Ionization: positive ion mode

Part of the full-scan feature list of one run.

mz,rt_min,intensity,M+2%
149.953,0.62,8.4e0,-
131.947,0.63,8.1e0,-
113.967,0.63,4.7e1,-
114.968,0.63,1.0e1,-
128.956,0.64,3.6e1,-
130.972,0.65,4.1e1,-
163.944,0.65,1.2e1,-
146.169,0.68,3.6e1,-
152.042,0.69,3.4e1,-
673.838,0.70,8.1e1,-
116.988,0.70,3.4e1,-
147.058,0.70,1.5e1,-
101.026,0.70,1.3e1,-
214.920,0.71,8.6e1,-
123.043,0.71,5.0e1,-
133.000,0.71,4.5e1,-
113.016,0.71,1.6e1,-
100.025,0.72,7.3e1,-
256.946,0.72,5.5e1,-
1382.317,0.78,5.8e1,-
1369.377,0.79,5.8e1,-
1049.540,0.79,5.9e1,-
186.020,0.84,9.0e1,-
608.771,0.85,2.9e1,-
118.089,0.87,6.3e1,-
127.039,0.87,4.3e1,-
114.974,0.87,1.4e1,-
467.893,0.89,1.3e1,-
161.095,0.91,2.8e1,-
117.075,0.92,3.6e1,-
109.032,0.94,6.3e1,-
414.049,0.95,6.4e1,-
136.065,0.95,6.0e1,-
189.046,0.95,3.0e1,-
275.996,0.96,8.6e1,-
740.167,0.96,4.1e1,-
859.122,0.97,9.5e1,-
368.012,1.00,3.2e1,-
118.086,1.01,8.4e1,-
460.203,1.01,5.1e1,-
210.942,1.01,2.8e1,-
265.023,1.02,3.3e1,-
116.063,1.02,1.0e1,-
335.076,1.02,9.5e0,-
275.991,1.04,4.7e1,-
116.033,1.05,4.3e0,-
383.073,1.08,4.1e1,-
543.129,1.09,2.5e1,-
149.046,1.09,8.0e0,-
120.071,1.09,5.1e0,-
111.040,1.10,8.1e0,-
118.942,1.10,3.0e0,-
322.980,1.11,3.0e1,-
348.062,1.11,2.7e1,-
171.029,1.11,8.1e0,-
348.077,1.12,3.2e1,-
139.040,1.12,2.1e1,-
115.043,1.14,2.0e1,-
276.127,1.15,5.5e1,-
113.966,1.16,3.3e1,-
114.971,1.16,1.2e1,-
319.991,1.17,8.1e0,-
236.945,1.17,6.1e0,-
102.068,1.17,5.1e0,-
222.938,1.17,4.1e0,-
123.066,1.18,3.0e0,-
183.964,1.20,5.1e0,-
128.954,1.21,3.2e1,-
158.968,1.22,2.9e1,-
130.972,1.23,2.4e1,-
143.967,1.23,1.3e1,-
114.084,1.23,1.0e1,-
149.052,1.25,1.2e1,-
110.005,1.26,6.1e0,-
114.976,1.28,1.0e1,-
161.095,1.30,3.9e1,-
203.057,1.30,1.1e1,-
161.041,1.30,6.1e0,-
127.042,1.31,1.2e1,-
101.028,1.33,1.1e1,-
468.036,1.33,3.3e0,-
242.999,1.34,5.2e1,-
102.087,1.34,5.1e0,-
113.024,1.35,1.6e1,-
125.026,1.35,1.5e1,-
158.963,1.36,2.7e1,-
143.022,1.36,1.1e1,-
185.014,1.37,5.4e1,-
158.967,1.38,3.5e1,-
322.093,1.38,2.2e1,-
127.039,1.38,1.1e1,-
161.048,1.38,7.3e0,-
175.022,1.38,7.1e0,-
130.970,1.40,2.3e1,-
139.972,1.40,8.1e0,-
145.005,1.40,8.1e0,-
143.963,1.41,1.4e1,-
141.962,1.42,4.9e1,-
273.949,1.42,9.3e0,-
159.969,1.43,5.1e0,-
127.050,1.45,8.1e0,-
104.105,1.45,1.9e1,-
101.039,1.46,6.1e0,-
222.066,1.47,9.2e1,-
125.024,1.47,5.3e1,-
445.971,1.47,1.3e1,-
116.070,1.47,8.1e0,-
112.960,1.47,8.1e0,-
149.044,1.47,4.1e0,-
450.989,1.48,6.1e1,-
143.040,1.48,6.0e1,-
113.026,1.48,5.3e1,-
147.035,1.49,4.9e1,-
187.024,1.49,1.6e1,-
452.983,1.50,2.4e1,-
227.964,1.51,8.1e0,-
142.085,1.52,3.0e0,-
427.004,1.53,4.1e0,-
202.963,1.54,1.1e1,-
128.954,1.56,2.7e1,-
102.086,1.56,8.1e0,-
143.960,1.57,2.0e1,-
170.082,1.58,2.4e1,-
139.012,1.58,2.1e1,-
163.102,1.58,1.0e1,-
152.072,1.59,1.4e1,-
189.040,1.59,1.2e1,-
148.063,1.60,5.1e0,-
119.054,1.60,4.1e0,-
409.057,1.60,2.0e0,-
145.924,1.61,7.1e0,-
113.965,1.62,3.1e1,-
159.974,1.62,1.0e1,-
297.084,1.62,7.1e0,-
114.066,1.62,1.3e1,-
155.005,1.62,4.1e0,-
292.127,1.63,1.5e1,-
169.003,1.63,5.1e0,-
674.170,1.63,2.0e0,-
144.971,1.64,4.1e0,-
147.051,1.66,2.0e1,-
514.116,1.67,2.0e1,-
121.066,1.67,1.6e1,-
127.037,1.67,6.1e0,-
645.110,1.67,2.6e0,-
101.027,1.68,6.1e0,-
122.061,1.68,3.0e0,-
114.973,1.69,1.6e1,-
179.059,1.69,3.0e0,-
141.963,1.70,6.5e1,-
173.967,1.70,2.0e0,-
143.962,1.71,1.7e1,-
128.955,1.72,3.4e1,-
538.133,1.72,1.1e1,-
127.049,1.72,9.1e0,-
104.107,1.72,9.1e0,-
112.957,1.72,7.8e0,-
212.061,1.72,4.1e0,-
107.955,1.73,8.1e0,-
142.980,1.73,6.1e0,-
190.058,1.73,5.7e0,-
152.064,1.73,4.1e0,-
155.975,1.73,3.0e0,-
233.967,1.73,2.0e0,-
114.075,1.74,1.6e1,-
158.963,1.75,5.5e1,-
131.056,1.76,3.1e0,-
141.966,1.77,7.6e1,-
111.025,1.77,9.6e0,-
135.941,1.77,9.1e0,-
158.968,1.78,5.2e1,-
135.962,1.78,7.1e0,-
116.958,1.78,2.0e0,-
143.962,1.79,1.6e1,-
139.017,1.79,1.6e1,-
166.055,1.80,3.0e0,-
130.972,1.81,3.1e1,-
163.089,1.81,1.0e1,-
322.089,1.82,9.5e1,-
330.064,1.83,8.5e1,-
128.954,1.83,3.1e1,-
114.047,1.83,5.7e0,-
145.051,1.84,5.1e0,-
113.966,1.85,3.1e1,-
123.049,1.86,7.8e1,-
166.061,1.86,5.2e1,-
123.045,1.87,8.1e1,-
130.053,1.87,4.5e1,-
102.022,1.87,1.1e1,-
112.959,1.87,8.1e0,-
355.073,1.88,6.5e1,-
307.587,1.89,7.4e1,-
241.158,1.89,4.3e1,-
145.968,1.89,8.1e0,-
347.048,1.90,2.1e1,-
130.967,1.91,3.0e1,-
118.086,1.92,8.0e0,-
128.953,1.93,3.7e1,-
111.019,1.94,2.0e1,-
117.928,1.95,4.1e0,-
141.963,2.00,6.2e1,-
241.150,2.00,2.9e1,-
130.971,2.00,3.7e1,-
102.099,2.00,3.0e0,-
120.080,2.01,4.7e0,-
113.964,2.03,3.6e1,-
145.930,2.03,1.3e1,-
304.172,2.05,4.1e0,-
122.034,2.05,4.1e0,-
186.963,2.06,1.9e1,-
348.077,2.07,1.0e1,-
204.085,2.07,3.0e0,-
100.931,2.07,2.0e0,-
117.938,2.09,8.4e0,-
465.907,2.09,2.0e0,-
233.127,2.11,5.1e0,-
194.130,2.11,5.7e0,-
285.060,2.11,4.1e0,-
110.010,2.11,3.0e0,-
110.028,2.12,6.1e0,-
107.076,2.13,3.0e0,-
130.971,2.14,4.3e1,-
203.133,2.15,8.1e0,-
102.036,2.15,2.0e0,-
148.083,2.16,3.0e0,-
112.012,2.16,7.3e0,-
113.968,2.17,5.3e1,-
185.953,2.17,6.8e0,-
139.984,2.18,6.1e0,-
463.123,2.20,4.1e0,-
110.018,2.21,7.1e0,-
158.015,2.22,5.1e0,-
139.992,2.23,5.1e0,-
160.081,2.25,2.7e1,-
112.962,2.25,1.2e1,-
145.061,2.25,6.1e0,-
136.078,2.25,6.1e0,-
115.963,2.26,9.1e0,-
141.961,2.27,5.8e1,-
456.216,2.27,3.0e0,-
121.060,2.27,2.0e0,-
115.980,2.27,6.1e0,-
130.047,2.27,5.1e0,-
396.054,2.27,2.0e0,-
158.965,2.28,7.8e1,-
112.012,2.29,6.2e0,-
189.131,2.30,1.5e1,-
114.976,2.30,1.3e1,-
143.966,2.31,1.0e1,-
142.977,2.31,8.1e0,-
119.052,2.33,3.0e0,-
141.013,2.33,5.1e0,-
114.073,2.34,1.4e1,-
117.946,2.35,6.7e0,-
361.167,2.35,4.8e0,-
139.034,2.36,1.4e1,-
175.076,2.36,2.0e0,-
149.048,2.37,1.1e1,-
159.967,2.38,5.8e0,-
116.070,2.38,6.1e0,-
158.000,2.38,6.1e0,-
284.077,2.38,3.0e0,-
186.959,2.39,2.0e1,-
111.987,2.39,1.2e1,-
101.499,2.39,2.0e0,-
275.912,2.40,7.4e0,-
129.039,2.40,5.1e0,-
130.060,2.43,5.1e0,-
185.963,2.44,3.0e0,-
169.046,2.45,1.5e1,-
131.982,2.45,4.8e0,-
101.038,2.45,4.1e0,-
390.194,2.46,5.1e0,-
115.968,2.47,1.4e1,-
107.063,2.48,4.1e0,-
144.993,2.49,4.1e0,-
116.070,2.49,1.8e1,-
111.019,2.50,2.5e1,-
110.018,2.50,6.4e0,-
100.511,2.52,4.1e0,-
122.078,2.54,4.1e0,-
147.051,2.54,3.0e0,-
131.051,2.55,6.3e1,-
114.973,2.55,1.5e1,-
176.978,2.55,4.1e0,-
103.052,2.55,2.2e1,-
129.050,2.55,4.1e0,-
111.022,2.58,2.7e1,-
155.002,2.58,1.1e1,-
124.956,2.58,3.0e0,-
202.953,2.59,9.2e0,-
111.984,2.60,1.2e1,-
298.086,2.60,2.0e0,-
130.968,2.60,5.8e1,-
139.035,2.60,8.1e0,-
182.956,2.61,6.1e0,-
112.035,2.61,4.1e0,-
101.041,2.64,6.1e0,-
139.999,2.64,3.0e0,-
228.113,2.64,3.0e0,-
137.027,2.65,2.5e1,-
149.965,2.65,9.3e0,-
157.058,2.65,4.1e0,-
150.039,2.65,2.0e0,-
102.088,2.66,1.2e1,-
303.067,2.66,3.0e0,-
138.973,2.67,6.1e0,-
186.953,2.68,2.1e1,-
100.516,2.68,9.1e0,-
151.967,2.68,3.0e0,-
273.018,2.70,4.1e0,-
141.957,2.71,3.9e1,-
173.145,2.71,1.4e1,-
110.019,2.71,1.1e1,-
304.201,2.71,7.1e0,-
155.002,2.72,1.3e1,-
132.101,2.72,8.1e0,-
115.965,2.73,1.1e1,-
247.118,2.73,8.1e0,-
251.075,2.75,1.2e1,-
131.969,2.75,7.1e0,-
112.974,2.75,5.1e0,-
408.192,2.75,3.0e0,-
113.967,2.76,6.2e1,-
177.058,2.76,1.3e1,-
166.091,2.77,7.1e0,-
404.157,2.77,6.6e1,-
260.171,2.77,2.0e1,-
318.158,2.77,3.0e0,-
139.040,2.80,7.5e0,-
110.011,2.80,4.1e0,-
117.927,2.81,5.1e0,-
185.031,2.82,7.1e0,-
273.928,2.82,2.0e0,-
303.908,2.82,6.1e0,-
137.970,2.86,3.0e0,-
111.519,2.86,3.0e0,-
149.027,2.87,7.1e0,-
111.027,2.88,2.1e1,-
102.007,2.88,2.0e0,-
130.969,2.91,6.6e1,-
158.022,2.91,7.1e0,-
114.967,2.92,1.4e1,-
126.954,2.93,4.1e0,-
229.159,2.93,1.4e1,-
117.938,2.94,8.1e0,-
112.948,2.94,5.1e0,-
158.007,2.95,9.2e0,-
128.953,2.96,4.7e1,-
140.964,2.96,4.1e0,-
121.962,2.96,2.0e0,-
123.047,2.97,2.0e0,-
102.109,2.98,5.1e0,-
111.024,3.00,3.3e1,-
115.961,3.01,1.6e1,-
136.070,3.02,7.1e0,-
101.049,3.02,5.1e0,-
302.192,3.03,8.7e0,-
114.069,3.03,5.8e0,-
187.958,3.04,7.1e0,-
157.028,3.04,6.1e0,-
114.074,3.04,1.1e1,-
183.017,3.04,3.0e0,-
100.509,3.05,7.1e0,-
128.955,3.06,5.3e1,-
194.119,3.06,4.1e0,-
112.961,3.07,1.2e1,-
536.198,3.07,2.0e0,-
147.070,3.09,3.0e0,-
142.956,3.10,3.8e0,-
100.516,3.11,1.0e1,-
141.968,3.12,5.0e1,-
229.155,3.12,2.6e1,-
114.975,3.12,2.3e1,-
110.022,3.12,1.5e1,-
576.208,3.12,2.0e0,-
402.229,3.12,2.0e0,-
301.876,3.15,4.1e0,-
154.995,3.17,1.3e1,-
115.068,3.17,3.0e0,-
129.953,3.18,3.0e0,-
182.980,3.19,1.4e1,-
114.968,3.19,8.8e0,-
130.966,3.20,5.6e1,-
141.956,3.20,4.0e1,-
141.002,3.21,4.1e0,-
174.103,3.21,3.2e0,-
307.172,3.22,6.0e1,-
285.083,3.22,6.1e0,-
111.022,3.23,3.4e1,-
169.976,3.23,1.1e1,-
302.124,3.23,8.1e0,-
127.045,3.23,5.1e0,-
120.077,3.23,4.1e0,-
562.241,3.24,4.9e1,-
129.981,3.24,3.0e0,-
113.962,3.26,5.1e1,-
743.262,3.27,9.1e0,-
114.970,3.30,1.2e1,-
117.963,3.30,6.2e0,-
